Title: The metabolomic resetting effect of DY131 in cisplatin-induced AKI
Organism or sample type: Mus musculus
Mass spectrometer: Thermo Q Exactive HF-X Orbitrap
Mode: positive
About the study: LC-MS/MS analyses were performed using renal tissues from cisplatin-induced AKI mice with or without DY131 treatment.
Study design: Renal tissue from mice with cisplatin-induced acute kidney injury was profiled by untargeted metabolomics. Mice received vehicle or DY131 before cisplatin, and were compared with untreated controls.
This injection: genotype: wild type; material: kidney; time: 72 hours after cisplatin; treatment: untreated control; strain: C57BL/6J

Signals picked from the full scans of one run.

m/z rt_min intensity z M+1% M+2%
271.2 5.39 7.1e5 1 14 7
244.1 5.39 6.5e5 1 10 -
219.0 5.39 3.7e5 - - -
111.1 5.39 3.7e5 - - -
72.1 5.39 3.6e5 - - -
141.1 5.42 8.2e5 - - -
182.1 5.44 6.4e6 1 10 -
204.1 5.46 9.3e7 1 9 1
262.2 5.46 4.0e6 1 14 -
85.0 5.46 1.6e6 - - -
144.1 5.46 4.5e5 - - -
241.1 5.46 3.7e5 - - -
130.1 5.50 2.4e6 - - -
184.1 5.50 7.1e5 - - -
116.1 5.52 4.7e7 1 5 -
132.1 5.52 1.6e6 - - -
192.0 5.55 4.1e6 - - -
181.0 5.55 1.3e6 - - -
362.1 5.55 8.1e5 - - -
194.0 5.55 4.6e5 - - -
156.0 5.55 4.1e5 - - -
84.9 5.56 2.0e6 - - -
86.9 5.56 7.2e5 - - -
332.9 5.58 2.0e7 1 12 -
294.9 5.58 3.6e5 - - -
434.9 5.59 3.6e5 - - -
136.9 5.61 8.9e7 1 2 15
234.9 5.61 4.8e7 1 4 19
332.9 5.61 3.8e7 1 6 27
528.8 5.61 8.1e6 1 12 -
430.9 5.61 7.4e6 1 10 -
626.8 5.61 6.5e6 1 16 -
628.8 5.61 3.7e6 - - -
530.8 5.61 3.0e6 1 14 23
432.9 5.61 2.4e6 - - -
290.9 5.61 2.2e6 - - -
724.8 5.61 2.1e6 1 11 -
372.8 5.61 1.5e6 - - -
822.8 5.61 1.4e6 1 15 -
726.8 5.61 1.2e6 - - -
336.9 5.61 1.1e6 - - -
666.8 5.61 1.0e6 - - -
824.8 5.61 9.7e5 - - -
764.7 5.61 9.0e5 1 22 -
470.8 5.61 8.3e5 - - -
920.8 5.61 7.7e5 1 19 -
862.7 5.61 7.4e5 1 32 -
238.9 5.61 7.3e5 - - -
668.8 5.61 7.3e5 - - -
630.8 5.61 6.5e5 - - -
766.7 5.61 6.3e5 - - -
292.9 5.61 6.2e5 - - -
568.8 5.61 6.0e5 - - -
864.7 5.61 5.9e5 - - -
374.8 5.61 5.7e5 - - -
922.8 5.61 5.6e5 - - -
962.7 5.61 5.1e5 - - -
140.9 5.61 4.8e5 - - -
80.0 5.61 4.2e5 - - -
960.7 5.61 4.2e5 - - -
486.8 5.61 4.2e5 - - -
1018.7 5.61 4.0e5 - - -
192.9 5.61 3.5e5 - - -
176.9 5.62 1.9e7 1 1 21
96.9 5.62 9.1e5 - - -
472.8 5.62 3.6e5 - - -
94.9 5.64 6.3e6 - - -
104.1 5.69 4.2e6 1 5 -
102.1 5.69 1.3e6 - - -
248.1 5.70 2.9e6 - - -
120.1 5.72 7.1e6 1 5 -
127.1 5.72 3.6e5 - - -
271.1 5.73 4.1e5 1 12 -
130.1 5.78 1.0e6 1 15 -
181.0 5.80 1.4e6 - - -
165.1 5.80 3.8e5 - - -
197.1 5.80 3.6e5 - - -
205.1 5.81 1.5e6 - - -
230.1 5.83 1.2e6 1 9 4
76.1 5.84 1.1e6 1 3 -
151.1 5.84 4.3e5 - - -
160.2 5.86 6.4e5 - - -
85.1 5.88 4.1e6 - - -
84.1 5.88 3.9e5 - - -
169.3 5.88 3.5e5 - - -
245.1 5.89 5.4e6 1 8 4
283.1 5.89 1.5e6 1 8 9
184.1 5.89 1.5e6 1 7 21
201.1 5.89 8.1e5 1 8 -
148.0 5.89 7.6e5 - - -
118.1 5.91 9.1e5 - - -
187.1 5.92 9.2e5 1 12 -
176.1 5.92 3.7e5 - - -
126.1 5.94 4.3e6 - - -
143.1 5.94 1.8e6 1 7 -
109.1 5.94 1.1e6 - - -
132.1 5.94 6.1e5 1 14 -
96.0 5.94 5.0e5 - - -
160.1 5.97 3.9e5 - - -
129.1 6.00 5.4e6 - - -
